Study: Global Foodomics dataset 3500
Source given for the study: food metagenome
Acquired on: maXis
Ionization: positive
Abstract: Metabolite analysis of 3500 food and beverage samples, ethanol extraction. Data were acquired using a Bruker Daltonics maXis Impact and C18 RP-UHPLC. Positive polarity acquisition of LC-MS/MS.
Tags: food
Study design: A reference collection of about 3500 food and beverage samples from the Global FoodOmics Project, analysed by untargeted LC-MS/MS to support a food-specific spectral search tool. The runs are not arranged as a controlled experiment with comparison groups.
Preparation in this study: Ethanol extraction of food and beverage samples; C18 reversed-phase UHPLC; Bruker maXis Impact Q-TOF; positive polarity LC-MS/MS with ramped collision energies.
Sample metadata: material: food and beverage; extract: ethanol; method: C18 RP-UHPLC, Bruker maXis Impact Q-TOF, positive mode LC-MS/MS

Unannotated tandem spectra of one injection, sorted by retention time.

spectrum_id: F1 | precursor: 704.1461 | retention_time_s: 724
mass/charge | INTENSITY
417.2430 | 38
423.2677 | 41
495.2559 | 60
551.3276 | 42
607.3912 | 54
690.1273 | 50
690.4804 | 100
690.7984 | 34
691.4689 | 31

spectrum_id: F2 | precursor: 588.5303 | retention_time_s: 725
mass/charge | INTENSITY
587.4182 | 5
587.5444 | 9
588.4426 | 4
588.5331 | 100

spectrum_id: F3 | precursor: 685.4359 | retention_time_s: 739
mass/charge | INTENSITY
683.4370 | 11
685.4377 | 100

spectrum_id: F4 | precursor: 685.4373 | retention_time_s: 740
mass/charge | INTENSITY
682.5795 | 5
683.4346 | 6
685.4355 | 100
